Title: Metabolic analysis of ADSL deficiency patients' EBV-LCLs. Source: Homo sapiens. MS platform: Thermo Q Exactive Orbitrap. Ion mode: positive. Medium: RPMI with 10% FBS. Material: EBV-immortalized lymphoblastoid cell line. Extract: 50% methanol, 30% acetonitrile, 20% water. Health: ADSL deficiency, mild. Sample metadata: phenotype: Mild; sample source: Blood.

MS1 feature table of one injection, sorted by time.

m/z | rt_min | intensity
84.911 | 18.18 | 1.2e5
414.850 | 18.18 | 1.0e5
106.046 | 18.18 | 1.0e5
502.812 | 18.18 | 9.9e4
206.943 | 18.18 | 8.8e4
358.880 | 18.18 | 8.3e4
608.801 | 18.18 | 8.2e4
396.848 | 18.20 | 3.7e5
502.839 | 18.20 | 2.9e5
648.821 | 18.20 | 2.3e5
462.820 | 18.20 | 2.2e5
440.839 | 18.20 | 2.1e5
710.821 | 18.20 | 1.3e5
524.820 | 18.20 | 1.0e5
568.784 | 18.20 | 9.4e4
356.856 | 18.22 | 6.8e5
542.857 | 18.22 | 5.5e5
418.856 | 18.22 | 4.6e5
480.857 | 18.22 | 3.7e5
564.839 | 18.22 | 3.6e5
228.007 | 18.22 | 1.9e5
458.875 | 18.22 | 1.8e5
144.921 | 18.22 | 1.3e5
816.785 | 18.22 | 1.3e5
336.871 | 18.22 | 1.3e5
144.945 | 18.22 | 1.0e5
393.209 | 18.22 | 9.1e4
268.902 | 18.24 | 8.5e5
396.874 | 18.24 | 6.9e5
224.912 | 18.24 | 4.8e5
186.918 | 18.24 | 3.6e5
374.892 | 18.24 | 2.1e5
330.876 | 18.24 | 9.4e4
228.910 | 18.26 | 5.7e5
434.831 | 18.26 | 1.6e5
292.882 | 18.26 | 1.2e5
664.794 | 18.26 | 9.6e4
257.136 | 18.26 | 9.0e4
478.794 | 18.26 | 8.3e4
122.946 | 18.28 | 3.2e5
372.830 | 18.28 | 2.5e5
412.848 | 18.28 | 2.5e5
558.831 | 18.28 | 2.3e5
496.831 | 18.28 | 1.5e5
580.813 | 18.28 | 1.3e5
284.867 | 18.28 | 1.3e5
412.822 | 18.28 | 1.3e5
518.812 | 18.28 | 8.1e4
596.787 | 18.28 | 7.9e4
306.858 | 18.30 | 5.9e5
350.848 | 18.30 | 4.6e5
218.896 | 18.30 | 2.5e5
180.904 | 18.30 | 1.2e5
512.805 | 18.30 | 1.1e5
308.856 | 18.30 | 1.1e5
474.849 | 18.30 | 9.2e4
240.886 | 18.30 | 9.0e4
160.893 | 18.30 | 8.2e4
328.866 | 18.33 | 4.7e5
202.892 | 18.33 | 3.4e5
244.884 | 18.33 | 3.4e5
284.876 | 18.33 | 2.5e5
268.864 | 18.33 | 2.1e5
574.805 | 18.33 | 1.4e5
330.864 | 18.33 | 9.5e4
158.922 | 18.33 | 8.3e4
322.832 | 18.35 | 3.0e5
366.822 | 18.35 | 2.4e5
428.822 | 18.35 | 1.7e5
306.884 | 18.35 | 1.4e5
388.803 | 18.35 | 1.1e5
490.822 | 18.35 | 8.6e4
300.841 | 18.35 | 8.2e4
390.866 | 18.35 | 7.9e4
344.840 | 18.37 | 3.4e5
98.984 | 18.37 | 2.7e5
80.954 | 18.37 | 2.4e5
284.837 | 18.37 | 2.3e5
178.903 | 18.37 | 1.9e5
96.928 | 18.39 | 7.0e5
298.813 | 18.39 | 6.0e5
218.866 | 18.39 | 2.8e5
79.990 | 18.39 | 2.2e5
180.871 | 18.39 | 1.3e5
590.778 | 18.39 | 1.1e5
196.878 | 18.39 | 1.1e5
260.857 | 18.41 | 4.8e5
138.919 | 18.41 | 3.3e5
232.842 | 18.41 | 2.7e5
360.814 | 18.41 | 2.5e5
300.811 | 18.41 | 1.7e5
382.796 | 18.41 | 1.6e5
338.806 | 18.41 | 1.6e5
322.858 | 18.41 | 1.5e5
444.796 | 18.41 | 1.5e5
153.958 | 18.41 | 1.5e5
421.173 | 18.41 | 1.4e5
314.787 | 18.41 | 1.4e5
262.856 | 18.41 | 1.3e5
278.830 | 18.41 | 8.3e4
366.961 | 18.43 | 3.9e5
243.981 | 18.43 | 2.6e5
276.831 | 18.43 | 2.6e5
234.870 | 18.43 | 2.0e5
198.923 | 18.43 | 1.2e5
219.930 | 18.43 | 1.2e5
338.832 | 18.43 | 1.2e5
376.788 | 18.43 | 1.2e5
174.896 | 18.43 | 9.9e4
460.770 | 18.43 | 9.5e4
365.157 | 18.43 | 8.7e4
325.177 | 18.45 | 8.0e5
277.095 | 18.45 | 4.7e5
232.040 | 18.45 | 3.9e5
255.063 | 18.45 | 2.8e5
156.042 | 18.45 | 2.0e5
194.877 | 18.45 | 1.9e5
190.117 | 18.45 | 1.5e5
368.958 | 18.45 | 1.4e5
231.099 | 18.45 | 1.1e5
288.007 | 18.45 | 1.1e5
250.843 | 18.45 | 1.0e5
235.903 | 18.45 | 9.3e4
242.042 | 18.45 | 8.6e4
606.752 | 18.45 | 8.5e4
279.110 | 18.45 | 8.2e4
364.964 | 18.49 | 3.6e5
98.984 | 18.49 | 3.1e5
828.256 | 18.58 | 9.9e4
98.984 | 18.62 | 3.5e5
139.050 | 18.62 | 9.7e4
209.069 | 18.62 | 7.8e4
334.874 | 18.64 | 1.1e5
290.884 | 18.66 | 1.9e5
710.077 | 18.68 | 1.2e5
284.867 | 18.68 | 9.1e4
98.984 | 18.71 | 3.9e5
184.073 | 18.71 | 1.2e5
139.050 | 18.73 | 8.2e4
709.790 | 18.75 | 1.3e5
526.883 | 18.75 | 9.4e4
296.918 | 18.77 | 2.0e5
318.900 | 18.79 | 2.1e5
212.084 | 18.79 | 1.6e5
139.050 | 18.79 | 9.8e4
274.910 | 18.81 | 3.7e5
402.882 | 18.81 | 1.2e5
380.900 | 18.83 | 1.2e5
464.883 | 18.83 | 8.5e4
98.984 | 18.88 | 4.1e5
520.333 | 18.88 | 8.5e4
164.981 | 18.88 | 8.1e4
486.865 | 18.92 | 8.4e4
208.939 | 18.96 | 8.2e4
340.882 | 19.00 | 1.2e5
139.050 | 19.00 | 1.2e5
127.050 | 19.05 | 2.2e5
710.220 | 19.07 | 1.3e5
179.010 | 19.13 | 8.2e4
828.089 | 19.22 | 1.2e5
98.983 | 19.28 | 3.4e5
308.886 | 19.34 | 1.9e5
140.021 | 19.36 | 1.2e5
146.165 | 19.39 | 8.0e5
202.922 | 19.39 | 5.4e5
98.984 | 19.39 | 4.5e5
164.930 | 19.39 | 2.3e5
87.092 | 19.41 | 1.2e5
226.904 | 19.45 | 1.4e5
252.144 | 19.47 | 2.4e5
98.984 | 19.51 | 4.0e5
187.999 | 19.53 | 8.0e4
142.948 | 19.56 | 1.8e5
186.912 | 19.56 | 1.2e5
139.050 | 19.58 | 1.1e5
88.076 | 19.62 | 7.3e5
709.934 | 19.68 | 1.4e5
186.944 | 19.73 | 1.5e5
180.044 | 19.88 | 8.0e5
190.127 | 19.92 | 1.3e5
827.922 | 19.92 | 8.6e4
123.040 | 19.94 | 6.6e5
166.064 | 19.94 | 1.2e5
139.050 | 19.98 | 9.6e4
226.937 | 20.00 | 1.2e5
140.068 | 20.00 | 8.8e4
157.028 | 20.05 | 2.3e5
98.984 | 20.07 | 4.2e5
141.051 | 20.09 | 2.1e5
212.127 | 20.09 | 1.4e5
306.254 | 20.09 | 1.3e5
139.050 | 20.09 | 1.2e5
162.112 | 20.09 | 7.9e4
162.929 | 20.17 | 2.0e5
329.013 | 20.17 | 1.4e5
300.194 | 20.17 | 9.5e4
97.991 | 20.32 | 8.2e5
164.067 | 20.32 | 7.0e5
98.984 | 20.32 | 4.1e5
203.956 | 20.32 | 2.0e5
